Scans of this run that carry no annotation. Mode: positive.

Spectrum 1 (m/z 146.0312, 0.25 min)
(84.048, 0.33)
(84.084, 1.00)
(105.002, 0.09)
(112.082, 0.16)
(112.115, 0.06)
(130.051, 0.08)
(130.092, 0.09)

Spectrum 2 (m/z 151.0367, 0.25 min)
(82.015, 0.44)
(86.995, 0.20)
(91.053, 0.07)
(95.060, 0.05)
(96.991, 0.08)
(100.026, 0.27)
(102.022, 0.06)
(105.006, 1.00)
(107.000, 0.06)
(114.997, 0.05)
(118.036, 0.20)
(123.017, 0.57)
(124.016, 0.07)
(128.019, 0.40)
(129.022, 0.06)
(146.035, 0.20)
(148.979, 0.06)

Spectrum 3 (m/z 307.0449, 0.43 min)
(76.023, 0.65)
(78.019, 0.06)
(84.046, 1.00)
(85.038, 0.06)
(86.991, 0.08)
(98.006, 0.07)
(108.046, 0.23)
(109.077, 0.11)
(114.039, 0.06)
(116.019, 0.15)
(123.063, 0.07)
(126.022, 0.07)
(130.051, 0.18)
(131.049, 0.12)
(131.996, 0.11)
(135.059, 0.06)
(136.063, 0.11)
(142.032, 0.12)
(162.024, 0.10)
(168.939, 0.07)
(174.990, 0.08)
(179.052, 0.22)
(180.051, 0.08)
(181.996, 0.07)
(199.994, 0.11)
(245.061, 0.15)
(287.960, 0.06)
(307.045, 0.23)

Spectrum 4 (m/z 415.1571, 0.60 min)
(84.046, 0.21)
(84.081, 0.03)
(101.073, 0.03)
(102.059, 0.03)
(110.042, 0.07)
(118.929, 0.02)
(130.028, 0.02)
(130.054, 0.11)
(136.065, 0.08)
(137.048, 1.00)
(138.047, 0.07)
(147.076, 0.03)
(155.080, 0.02)
(159.031, 0.04)
(177.045, 0.02)
(181.971, 0.03)
(184.011, 0.05)
(184.061, 0.02)
(208.979, 0.04)
(209.979, 0.03)
(226.983, 0.03)
(274.022, 0.02)
(313.065, 0.07)
(314.068, 0.03)

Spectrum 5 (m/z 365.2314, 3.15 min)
(79.055, 0.12)
(81.073, 0.19)
(91.055, 0.19)
(93.071, 0.09)
(95.087, 0.18)
(97.103, 0.17)
(101.060, 0.14)
(102.968, 0.09)
(105.073, 0.10)
(107.089, 0.09)
(111.084, 0.09)
(111.118, 0.09)
(119.087, 0.18)
(137.019, 0.10)
(159.085, 0.16)
(161.145, 0.10)
(168.023, 0.09)
(171.118, 0.15)
(185.101, 0.10)
(192.996, 0.10)
(194.786, 0.10)
(206.933, 0.09)
(212.020, 0.09)
(230.114, 0.11)
(287.038, 0.10)
(287.087, 0.13)
(363.255, 0.10)
(365.231, 1.00)

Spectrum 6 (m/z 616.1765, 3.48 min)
(83.088, 0.04)
(85.104, 0.02)
(86.098, 0.26)
(104.110, 0.04)
(125.003, 0.12)
(146.984, 0.06)
(184.074, 0.32)
(185.080, 0.06)
(186.080, 0.04)
(435.277, 0.07)
(466.109, 0.03)
(468.101, 0.05)
(483.129, 0.09)
(484.134, 0.05)
(495.154, 0.06)
(496.154, 0.08)
(497.145, 0.51)
(498.152, 1.00)
(499.153, 0.47)
(500.151, 0.06)
(539.158, 0.03)
(555.166, 0.05)
(557.165, 0.59)
(558.164, 0.18)
(559.175, 0.04)
(559.267, 0.06)
(614.188, 0.05)
(616.179, 0.55)

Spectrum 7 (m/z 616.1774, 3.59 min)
(85.067, 0.02)
(86.099, 0.07)
(108.088, 0.02)
(125.002, 0.03)
(184.074, 0.08)
(317.215, 0.09)
(318.215, 0.05)
(319.221, 0.03)
(320.258, 0.27)
(321.269, 0.04)
(469.109, 0.04)
(471.131, 0.03)
(482.118, 0.05)
(483.131, 0.12)
(484.124, 0.06)
(485.135, 0.02)
(495.150, 0.03)
(496.155, 0.09)
(497.145, 0.38)
(498.153, 1.00)
(499.097, 0.02)
(499.151, 0.38)
(511.157, 0.03)
(539.157, 0.03)
(555.167, 0.05)
(557.162, 0.75)
(558.167, 0.21)
(616.178, 0.42)

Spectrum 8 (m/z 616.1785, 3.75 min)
(79.056, 0.03)
(89.062, 0.03)
(91.056, 0.04)
(93.071, 0.04)
(121.110, 0.03)
(125.004, 0.03)
(184.071, 0.06)
(188.020, 0.03)
(237.114, 0.03)
(259.040, 0.03)
(319.213, 0.04)
(467.101, 0.03)
(469.114, 0.10)
(483.129, 0.13)
(484.134, 0.07)
(485.145, 0.03)
(495.159, 0.03)
(496.152, 0.06)
(497.145, 0.39)
(498.152, 1.00)
(499.151, 0.24)
(500.151, 0.10)
(501.143, 0.03)
(555.170, 0.03)
(557.164, 0.74)
(558.167, 0.34)
(614.170, 0.03)
(616.177, 0.61)

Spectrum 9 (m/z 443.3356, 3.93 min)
(79.060, 0.04)
(86.098, 0.13)
(96.045, 0.03)
(107.052, 0.05)
(115.056, 0.03)
(124.048, 0.03)
(131.984, 0.03)
(132.995, 0.05)
(144.996, 0.04)
(147.066, 0.04)
(151.018, 0.03)
(155.012, 0.03)
(163.152, 0.03)
(179.000, 0.04)
(180.907, 0.03)
(186.029, 0.04)
(188.922, 0.03)
(194.010, 0.03)
(206.974, 0.04)
(209.013, 0.04)
(225.018, 0.03)
(226.000, 0.05)
(248.997, 0.04)
(265.012, 0.03)
(280.999, 0.03)
(342.298, 0.04)
(369.178, 0.04)
(443.338, 1.00)

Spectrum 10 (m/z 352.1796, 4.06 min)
(116.983, 0.48)
(118.981, 0.30)
(126.091, 0.18)
(130.961, 0.17)
(131.000, 1.00)
(132.995, 0.21)
(134.978, 0.17)
(134.995, 0.29)
(139.006, 0.17)
(142.979, 0.26)
(143.001, 0.30)
(144.992, 0.30)
(152.969, 0.17)
(159.013, 0.18)
(165.003, 0.17)
(167.012, 0.44)
(169.010, 0.32)
(174.992, 0.60)
(179.009, 0.33)
(185.012, 0.33)
(189.006, 0.24)
(189.031, 0.17)
(190.998, 0.24)
(193.027, 0.20)
(203.017, 0.33)
(231.077, 0.17)
(250.984, 0.17)
(297.117, 0.18)

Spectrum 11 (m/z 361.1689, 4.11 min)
(105.076, 0.28)
(106.068, 0.17)
(131.001, 0.18)
(134.998, 0.27)
(140.984, 1.00)
(146.996, 0.21)
(149.010, 0.30)
(153.993, 0.39)
(155.004, 0.40)
(156.997, 0.41)
(157.017, 0.25)
(159.000, 0.19)
(165.001, 0.37)
(165.978, 0.16)
(166.993, 0.39)
(168.996, 0.21)
(171.013, 0.20)
(172.994, 0.17)
(174.990, 0.17)
(177.026, 0.16)
(184.988, 0.18)
(185.010, 0.16)
(189.007, 0.42)
(191.015, 0.24)
(201.006, 0.23)
(203.020, 0.23)
(227.024, 0.18)
(359.181, 0.16)

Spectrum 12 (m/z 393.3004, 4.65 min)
(81.069, 0.11)
(116.996, 0.13)
(125.001, 0.13)
(133.102, 0.21)
(149.024, 0.34)
(184.083, 0.15)
(193.091, 0.14)
(212.945, 0.10)
(226.048, 0.10)
(242.049, 0.15)
(243.032, 0.12)
(257.228, 0.11)
(268.990, 0.24)
(281.175, 0.14)
(292.866, 0.08)
(393.295, 1.00)

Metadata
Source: Mus musculus
Mass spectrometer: maXis
Preparation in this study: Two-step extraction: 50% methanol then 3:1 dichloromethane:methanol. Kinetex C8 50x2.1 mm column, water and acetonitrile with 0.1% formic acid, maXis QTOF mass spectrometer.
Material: heart tissue
Health: uninfected control
Data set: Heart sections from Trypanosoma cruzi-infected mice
